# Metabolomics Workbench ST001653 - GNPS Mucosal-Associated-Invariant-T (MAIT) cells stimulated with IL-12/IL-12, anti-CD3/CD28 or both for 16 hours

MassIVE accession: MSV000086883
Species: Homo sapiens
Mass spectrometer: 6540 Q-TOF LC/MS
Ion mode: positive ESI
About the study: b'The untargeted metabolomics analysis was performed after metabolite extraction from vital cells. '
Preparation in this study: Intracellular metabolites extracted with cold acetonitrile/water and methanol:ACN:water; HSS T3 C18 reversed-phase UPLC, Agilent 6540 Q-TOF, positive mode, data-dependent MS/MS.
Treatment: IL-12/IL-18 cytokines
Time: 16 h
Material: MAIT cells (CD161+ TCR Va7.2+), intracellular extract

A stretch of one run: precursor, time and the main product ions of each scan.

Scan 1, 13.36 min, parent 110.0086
66.9883 = 6
80.0473 = 100
80.0737 = 10
80.0871 = 5
81.9370 = 45

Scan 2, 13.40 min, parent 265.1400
84.9590 = 65
85.9967 = 93
93.9727 = 57
95.0858 = 64
95.1072 = 13
107.0455 = 76
113.0587 = 98
113.0686 = 83
142.1364 = 19
149.0571 = 51
149.0952 = 43
180.9060 = 100
183.1473 = 29
184.8817 = 43
205.0826 = 72
207.2493 = 12
224.1235 = 48
261.2642 = 20

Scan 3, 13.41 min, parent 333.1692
79.0520 = 40
80.0470 = 11
88.9763 = 25
90.9759 = 27
145.9655 = 66
159.0753 = 94
162.0622 = 22
205.0466 = 45
211.9364 = 52
227.8662 = 37
228.1023 = 100
267.9984 = 11
268.0199 = 12
268.0732 = 12
272.1617 = 29
315.1529 = 22
317.2364 = 15
321.3583 = 12

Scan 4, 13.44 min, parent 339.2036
90.9774 = 44
106.0371 = 51
116.0673 = 72
126.9499 = 66
131.0345 = 100
135.0001 = 72
147.9665 = 22
153.0858 = 63
177.0634 = 38
181.1194 = 39
206.0816 = 26
224.9114 = 75
231.8730 = 39
264.8531 = 29
275.1201 = 35
278.0514 = 34
305.1756 = 33
310.1692 = 32

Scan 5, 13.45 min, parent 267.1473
95.0472 = 100
95.1031 = 4
99.0454 = 24
107.9712 = 35
116.1448 = 7
145.1347 = 5
146.0221 = 14
156.8869 = 66
157.8912 = 55
160.9174 = 11
165.0884 = 71
165.8128 = 5
176.9120 = 22
206.0881 = 66
209.1170 = 43
211.0989 = 38
211.1332 = 7
264.8034 = 16

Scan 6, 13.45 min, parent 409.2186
80.9474 = 42
88.9458 = 9
90.9748 = 47
158.9628 = 36
179.1011 = 10
179.1146 = 6
185.0390 = 22
221.1117 = 9
225.1074 = 12
263.8650 = 16
266.8518 = 8
272.8159 = 7
287.1953 = 12
290.7836 = 7
305.8383 = 19
377.2248 = 27
379.2122 = 18
409.2182 = 100

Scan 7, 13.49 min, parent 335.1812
82.9462 = 10
93.9725 = 21
163.0681 = 34
177.0826 = 18
188.8828 = 8
200.9352 = 39
206.0092 = 18
206.0843 = 29
209.0778 = 6
237.1037 = 19
269.1049 = 27
270.9132 = 29
276.1544 = 20
282.8819 = 37
307.1874 = 16
317.7552 = 9
319.1835 = 31
335.1825 = 100

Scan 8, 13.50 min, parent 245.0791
72.0797 = 77
124.0880 = 100
124.1481 = 4
141.0882 = 96
161.1731 = 9
205.2309 = 25

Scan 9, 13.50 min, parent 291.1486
63.9706 = 8
75.0242 = 21
81.0675 = 92
81.1056 = 5
137.0580 = 38
146.8575 = 17
148.0618 = 37
161.0799 = 100
161.1165 = 8
205.8865 = 7
217.1211 = 29
220.8581 = 13
228.8655 = 10
235.0914 = 35
247.0933 = 64
247.1595 = 5
273.1461 = 50
277.7802 = 13

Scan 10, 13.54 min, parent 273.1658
98.9736 = 21
99.0113 = 2
116.0700 = 31
116.1199 = 1
157.9006 = 16
158.0952 = 25
158.1201 = 5
158.1662 = 1
223.0973 = 2
224.8803 = 4
262.7772 = 9
273.1661 = 100

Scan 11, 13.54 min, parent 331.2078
83.0453 = 30
107.0844 = 41
109.0653 = 48
150.0991 = 22
183.8456 = 44
183.8846 = 4
194.9311 = 12
220.8584 = 17
220.8748 = 8
224.9517 = 39
268.8659 = 25
285.7339 = 14
289.3105 = 7
294.8687 = 53
294.9440 = 4
302.0726 = 43
329.6832 = 12
331.2097 = 100

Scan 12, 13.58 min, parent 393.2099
112.9898 = 87
176.1409 = 100
194.1159 = 12
208.0939 = 84
259.0617 = 56
265.1360 = 20
277.1735 = 48
303.8638 = 39
317.8884 = 19
335.3029 = 26
347.8684 = 49
361.1573 = 25
363.1787 = 26
375.2117 = 45
375.2370 = 16
376.1719 = 49
377.2335 = 40
378.1001 = 24

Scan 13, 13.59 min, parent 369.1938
97.0288 = 100
107.0832 = 36
124.0837 = 46
154.8860 = 33
156.0571 = 81
185.0122 = 31
231.0656 = 13
238.8196 = 39
245.0472 = 16
256.8808 = 19
262.1084 = 23
264.8260 = 22
276.9682 = 16
282.0975 = 26
293.0898 = 13
326.3988 = 38
337.1601 = 28
352.7448 = 34

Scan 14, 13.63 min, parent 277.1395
63.0086 = 33
80.9472 = 100
80.9726 = 8
86.0576 = 60
163.1311 = 81
163.1668 = 12
200.1681 = 15
219.8743 = 72
234.8625 = 25

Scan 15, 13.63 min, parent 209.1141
91.0543 = 100
91.0987 = 6
94.0686 = 2
121.0409 = 66
121.0709 = 5
126.9477 = 27
138.0988 = 45
195.1052 = 27

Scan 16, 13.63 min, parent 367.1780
107.0473 = 53
123.0381 = 18
133.0629 = 55
153.0488 = 29
157.0461 = 72
191.0897 = 18
226.8918 = 46
231.0605 = 20
244.8691 = 48
250.9053 = 35
293.1691 = 31
303.7928 = 40
311.1828 = 33
321.1237 = 35
323.1118 = 43
335.1838 = 40
349.2769 = 25
352.7086 = 100

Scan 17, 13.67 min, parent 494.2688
96.9220 = 12
158.0411 = 5
207.0938 = 5
211.0894 = 8
222.0880 = 5
223.1908 = 1
235.0932 = 5
293.1382 = 4
308.1634 = 2
313.1055 = 3
329.1294 = 2
339.8815 = 2
366.6725 = 1
367.8391 = 1
367.9270 = 2
421.1796 = 2
426.9846 = 3
494.2675 = 100

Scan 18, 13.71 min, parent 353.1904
80.9477 = 53
142.9652 = 28
147.0457 = 19
184.8821 = 49
188.9424 = 21
191.1034 = 18
195.0940 = 100
210.8964 = 40
230.1265 = 8
240.8857 = 11
254.8652 = 33
267.9704 = 12
279.9714 = 13
289.8534 = 35
293.9130 = 12
295.2766 = 6
325.1616 = 51
339.1816 = 41

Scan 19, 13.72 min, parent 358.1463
82.9455 = 14
90.9771 = 45
167.1062 = 28
175.1105 = 23
195.0790 = 12
211.0535 = 29
226.0739 = 31
232.2092 = 14
255.0812 = 65
255.1105 = 17
256.0848 = 24
256.2201 = 89
288.8364 = 15
311.1449 = 100
312.1452 = 37
312.8003 = 15
314.8109 = 14
327.1348 = 17

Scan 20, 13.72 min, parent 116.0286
68.9631 = 21
68.9790 = 4
74.9317 = 100
74.9749 = 3
75.0023 = 75
75.0266 = 9
76.0167 = 46
76.0410 = 4
76.9343 = 23

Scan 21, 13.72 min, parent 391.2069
123.0416 = 37
127.9787 = 16
188.9107 = 74
217.0798 = 44
229.0694 = 44
238.1099 = 17
251.1246 = 55
283.8360 = 31
288.0190 = 52
296.7495 = 26
328.0874 = 58
330.9282 = 19
343.1848 = 15
346.0081 = 32
348.1737 = 61
349.0414 = 48
358.7985 = 40
391.2047 = 100

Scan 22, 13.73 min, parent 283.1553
69.0321 = 38
69.0481 = 6
75.0426 = 91
90.0714 = 13
90.9772 = 41
101.9760 = 21
111.0100 = 11
143.1043 = 59
163.0090 = 24
172.0650 = 55
180.9005 = 36
181.1461 = 6
184.8284 = 100
184.8916 = 5
191.0599 = 65
216.8929 = 39
264.8870 = 28
265.1424 = 13

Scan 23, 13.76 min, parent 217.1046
72.0793 = 55
116.9452 = 54
136.9423 = 6
176.1413 = 75
176.1977 = 3
188.0708 = 5
217.1031 = 100

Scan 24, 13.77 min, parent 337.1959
73.0645 = 18
80.9473 = 53
107.0839 = 38
137.8613 = 6
169.1099 = 12
176.8251 = 18
203.8595 = 16
219.8948 = 23
237.1927 = 5
239.1262 = 19
248.2774 = 9
251.1081 = 14
287.1592 = 5
298.1276 = 22
307.9698 = 5
310.0022 = 10
322.8636 = 5
337.1987 = 100

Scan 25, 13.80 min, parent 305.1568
80.9459 = 1
84.9570 = 3
98.0959 = 6
98.9682 = 7
124.1098 = 3
150.9453 = 11
199.9369 = 1
203.8619 = 10
217.1215 = 3
220.8769 = 3
222.1174 = 6
267.0238 = 6
267.0771 = 1
279.8240 = 5
288.1866 = 9
289.1792 = 3
298.8623 = 1
305.1559 = 100

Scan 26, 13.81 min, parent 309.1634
70.0636 = 32
81.0683 = 39
93.0685 = 25
98.9349 = 31
102.0530 = 7
150.0677 = 21
160.9128 = 8
190.2336 = 10
209.9364 = 20
241.9389 = 13
246.1333 = 17
249.1055 = 11
249.1452 = 15
249.8333 = 28
251.1303 = 35
280.1575 = 10
294.1333 = 12
309.1660 = 100

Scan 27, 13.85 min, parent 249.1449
111.0784 = 78
138.0672 = 67
138.1203 = 5
139.0733 = 16
160.9160 = 33
193.0837 = 49
218.0084 = 4
220.8867 = 100
220.9612 = 4
233.1091 = 52

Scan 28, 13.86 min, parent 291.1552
92.9808 = 39
95.0174 = 26
102.0898 = 32
145.0301 = 19
160.1329 = 32
172.9139 = 23
179.0671 = 35
208.0672 = 12
215.1408 = 41
217.0312 = 24
217.8594 = 43
220.9326 = 19
235.0934 = 13
238.7703 = 15
239.9540 = 44
249.1402 = 28
282.2279 = 15
291.1515 = 100

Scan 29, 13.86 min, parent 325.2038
73.0269 = 30
73.0419 = 7
76.0382 = 12
86.0952 = 100
91.0537 = 79
136.0495 = 34
137.1109 = 8
233.1538 = 11
233.2000 = 4
257.0728 = 37
275.1542 = 18
281.0839 = 23
293.7943 = 10
294.9159 = 5
295.1159 = 21
303.3412 = 6

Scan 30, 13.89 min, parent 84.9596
61.3735 = 29
64.9902 = 58
78.7895 = 100

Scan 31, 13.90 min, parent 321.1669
80.9476 = 63
80.9992 = 15
84.0811 = 70
84.1023 = 10
106.9501 = 100
145.0189 = 41
193.1529 = 26
195.1007 = 33
213.8515 = 24
214.2636 = 20
234.8615 = 36
245.9205 = 19
264.8642 = 14
277.0930 = 80
282.8795 = 29
301.3614 = 32
304.0798 = 21
306.1888 = 28

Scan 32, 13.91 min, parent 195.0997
68.9944 = 51
69.0112 = 9
70.0628 = 78
70.0989 = 4
82.0721 = 37
89.0594 = 43
91.0560 = 27
113.9414 = 100
113.9747 = 4
113.9908 = 4
138.9621 = 86
139.0281 = 2
153.1013 = 3

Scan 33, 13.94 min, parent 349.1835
118.0450 = 28
135.0010 = 16
136.0615 = 27
137.0585 = 11
165.0857 = 29
176.9872 = 15
182.8749 = 28
195.0776 = 22
219.1308 = 23
247.9251 = 30
271.3213 = 21
293.0714 = 17
311.8217 = 47
316.2268 = 13
319.1804 = 7
320.1508 = 7
344.3561 = 8
349.1818 = 100

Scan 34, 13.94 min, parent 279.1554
63.8958 = 4
84.9591 = 100
85.0117 = 3
91.0511 = 21
93.0693 = 21
105.0349 = 7
106.9517 = 13
121.0995 = 37
121.1468 = 3
148.8950 = 6
151.0709 = 20
164.9320 = 20
170.0451 = 20
199.1173 = 3
199.2008 = 4
208.1863 = 6
230.9535 = 18
232.8674 = 16

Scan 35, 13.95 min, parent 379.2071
83.1050 = 28
125.0569 = 23
191.1042 = 37
199.1069 = 55
207.1415 = 31
268.1535 = 71
276.1835 = 31
278.2048 = 29
307.3288 = 57
309.1657 = 49
323.1403 = 43
323.2585 = 27
335.1780 = 100
339.1775 = 21
349.1606 = 43
349.1991 = 21
361.1952 = 27
379.2014 = 61

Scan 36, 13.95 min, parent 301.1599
84.9584 = 90
96.9206 = 100
96.9619 = 8
99.0605 = 19
112.0729 = 10
117.1368 = 6
122.9491 = 41
122.9840 = 5
133.0836 = 30
140.9133 = 13
232.0927 = 11
244.8241 = 9
245.0772 = 67
245.1507 = 3
251.8159 = 49
254.7294 = 11
257.8611 = 8
260.1575 = 9

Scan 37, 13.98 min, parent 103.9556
90.9986 = 100
99.3933 = 24

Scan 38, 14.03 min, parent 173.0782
74.9515 = 20
77.0384 = 34
86.9523 = 85
90.9052 = 44
90.9872 = 55
91.0274 = 4
91.0529 = 3
96.9612 = 100
97.0217 = 80
97.0545 = 8
101.9375 = 97
101.9824 = 5
102.0283 = 10
110.0918 = 6
113.9624 = 19
161.1003 = 7

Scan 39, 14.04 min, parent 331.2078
67.0537 = 10
82.9426 = 5
93.0312 = 14
93.0513 = 2
137.0439 = 12
142.1200 = 17
154.0836 = 11
176.0281 = 6
185.9555 = 13
188.8976 = 12
204.9039 = 5
217.0285 = 18
295.8358 = 38
314.1722 = 9
314.1920 = 4
314.8598 = 3
315.0346 = 6
331.2078 = 100

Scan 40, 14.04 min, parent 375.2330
67.0225 = 4
131.0693 = 2
170.9637 = 1
191.0668 = 10
225.0884 = 14
240.8448 = 9
241.1396 = 19
241.2327 = 1
243.1296 = 6
260.9610 = 5
288.8555 = 15
288.8919 = 2
309.9077 = 2
375.2338 = 100

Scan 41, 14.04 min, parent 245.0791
81.0685 = 86
81.0939 = 8
81.9720 = 4
85.9960 = 100
97.1186 = 15
124.0890 = 46
172.9328 = 11
172.9544 = 11
180.9000 = 64
180.9494 = 5
187.1477 = 44
229.2814 = 15

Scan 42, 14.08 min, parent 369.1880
81.0188 = 69
86.0966 = 35
101.0573 = 74
149.0550 = 64
193.0826 = 51
195.0618 = 40
209.1339 = 86
223.0930 = 42
234.1777 = 92
237.0496 = 31
237.1093 = 100
242.9594 = 73
282.8790 = 55
294.9290 = 31
311.1273 = 32
333.8572 = 33
338.1590 = 68
338.1966 = 68

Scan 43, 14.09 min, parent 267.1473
83.0831 = 49
114.0662 = 6
128.0704 = 56
128.0981 = 7
134.9457 = 7
141.0129 = 46
151.0672 = 45
152.0571 = 38
152.9765 = 34
170.9415 = 62
175.1423 = 35
200.0254 = 28
200.9380 = 28
207.8259 = 100
226.0733 = 39
237.1075 = 32
251.0184 = 9
267.1477 = 38

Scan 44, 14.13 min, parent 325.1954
84.0776 = 28
84.9573 = 31
86.0956 = 31
91.0528 = 38
123.0400 = 31
123.0766 = 100
147.0896 = 27
164.0552 = 33
169.0139 = 50
177.1292 = 58
195.0612 = 40
205.0842 = 46
235.1205 = 37
251.1612 = 94
280.1978 = 48
281.1693 = 99
305.1201 = 28
307.1435 = 34

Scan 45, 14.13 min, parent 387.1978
80.0223 = 30
119.0814 = 11
134.0285 = 18
140.0156 = 4
153.0512 = 12
177.0443 = 4
184.1514 = 17
218.1264 = 22
238.1442 = 14
252.9015 = 6
255.1573 = 5
255.8137 = 4
297.7906 = 11
301.1378 = 18
327.3250 = 6
343.8235 = 10
377.9229 = 5
387.1945 = 100

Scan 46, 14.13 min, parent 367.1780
86.0939 = 25
97.0271 = 11
98.9155 = 60
123.1155 = 28
136.0616 = 18
143.1610 = 55
151.0354 = 31
151.0732 = 100
163.0701 = 68
165.0901 = 28
165.8470 = 10
195.1012 = 28
215.0583 = 34
233.0636 = 23
237.1025 = 41
249.1433 = 21
294.1385 = 44
351.1731 = 17

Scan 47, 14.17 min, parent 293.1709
84.9593 = 14
86.0962 = 45
90.9754 = 43
91.0464 = 4
123.0397 = 45
123.0897 = 3
145.0471 = 25
145.0943 = 2
160.1294 = 28
160.1771 = 1
185.0931 = 15
199.9931 = 19
200.0319 = 1
221.1142 = 11
254.8702 = 5
293.1708 = 100

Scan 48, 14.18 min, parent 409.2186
80.9473 = 41
90.9770 = 38
135.0399 = 12
145.8750 = 5
203.9729 = 21
211.0918 = 8
245.0910 = 6
248.8792 = 15
264.8694 = 13
273.8673 = 16
275.0518 = 25
277.0950 = 26
292.1554 = 15
321.1822 = 27
334.1985 = 15
363.1750 = 6
378.2276 = 10
409.2195 = 100

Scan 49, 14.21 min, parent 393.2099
94.0715 = 19
159.1598 = 11
164.0791 = 28
190.1008 = 6
193.0773 = 18
200.9343 = 15
235.1200 = 27
235.8789 = 27
253.8593 = 7
295.9975 = 25
320.2210 = 8
321.1096 = 28
327.8669 = 12
347.1746 = 26
363.1738 = 33
377.2295 = 24
378.2147 = 43
393.2095 = 100

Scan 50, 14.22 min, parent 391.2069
80.9467 = 89
80.9834 = 8
156.0739 = 11
193.1390 = 89
193.1912 = 8
198.0543 = 95
204.7918 = 19
207.1936 = 16
251.0889 = 26
261.8346 = 72
304.1259 = 56
316.9036 = 58
323.0772 = 44
361.1980 = 97
361.2499 = 8
373.8405 = 18
375.2123 = 16
391.2026 = 100

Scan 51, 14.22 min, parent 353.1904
87.0265 = 100
99.0424 = 38
155.0320 = 58
164.0799 = 35
197.0777 = 34
202.1081 = 30
219.0574 = 68
222.0849 = 70
222.1214 = 62
222.1468 = 19
260.1126 = 23
275.0629 = 60
278.1514 = 17
278.1795 = 55
280.1846 = 50
295.0786 = 36
308.0850 = 27
323.1753 = 38

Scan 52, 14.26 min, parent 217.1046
62.9291 = 30
73.9367 = 7
111.0433 = 47
126.9860 = 23
127.0719 = 22
131.0828 = 100
131.1318 = 8
131.1599 = 3
142.0174 = 10
166.8802 = 3
200.9171 = 29
201.0467 = 8
217.1012 = 25

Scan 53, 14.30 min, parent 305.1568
64.9766 = 11
64.9984 = 2
84.9580 = 7
95.0473 = 16
95.0872 = 1
107.9679 = 10
173.1307 = 3
189.8858 = 8
230.0508 = 2
275.1200 = 17
289.0734 = 4
289.1036 = 16
289.1724 = 1
305.1568 = 100

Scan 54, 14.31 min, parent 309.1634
115.0191 = 13
133.9813 = 39
138.9139 = 29
142.1183 = 23
145.1614 = 5
175.0553 = 12
187.0694 = 34
190.8888 = 25
193.1194 = 11
197.7830 = 6
199.1844 = 6
208.8324 = 36
220.8614 = 37
259.1034 = 9
267.0743 = 40
279.1550 = 35
280.8094 = 12
309.1644 = 100

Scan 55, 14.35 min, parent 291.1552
102.0901 = 100
131.0846 = 40
135.1260 = 8
167.0347 = 9
178.0993 = 13
181.2241 = 6
211.0589 = 56
221.0910 = 50
221.1577 = 4
222.8613 = 7
224.1843 = 6
251.0555 = 68
251.0857 = 13
251.1407 = 3
253.1516 = 19
275.1541 = 36

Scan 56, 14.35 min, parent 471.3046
70.0718 = 22
81.0691 = 100
97.0269 = 18
123.1157 = 32
162.0725 = 18
179.0660 = 13
202.1073 = 19
249.1074 = 22
276.9196 = 15
331.1843 = 43
344.0169 = 9
371.2159 = 33
371.7011 = 9
372.0417 = 9
381.3079 = 10
397.2268 = 33
425.3134 = 10
471.3065 = 45

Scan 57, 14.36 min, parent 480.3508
80.9462 = 4
89.0565 = 16
90.9761 = 9
161.8160 = 7
220.9299 = 9
221.0761 = 8
269.1183 = 11
269.1426 = 3
279.1142 = 11
291.1196 = 16
340.1239 = 3
350.8493 = 7
368.8816 = 3
377.3085 = 11
398.2558 = 5
421.1524 = 5
451.2818 = 7
480.3495 = 100

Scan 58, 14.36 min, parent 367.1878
66.0076 = 47
103.0728 = 86
145.0148 = 26
153.0509 = 62
159.1146 = 40
192.9256 = 62
211.8634 = 49
237.1085 = 60
253.1026 = 100
261.9108 = 30
264.8959 = 93
279.2049 = 50
293.1655 = 35
302.8703 = 61
321.2043 = 24
337.1955 = 73
349.1339 = 25
349.1600 = 62

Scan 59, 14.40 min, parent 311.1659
95.0820 = 42
105.0001 = 64
111.0431 = 52
121.9983 = 15
155.0670 = 37
157.1005 = 19
160.9594 = 10
193.1054 = 78
206.0626 = 100
222.0746 = 27
253.7609 = 9
254.2072 = 77
279.1573 = 76
279.8669 = 24
281.1443 = 8

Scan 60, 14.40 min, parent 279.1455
64.0144 = 69
80.9471 = 62
82.9430 = 44
90.9757 = 71
91.0219 = 5
104.0683 = 69
118.0485 = 97
118.0838 = 12
132.9864 = 62
149.0558 = 100
149.1411 = 7
157.1658 = 24
163.0719 = 45
164.9265 = 17
172.0727 = 72
172.1075 = 7
249.0979 = 50
253.1912 = 8
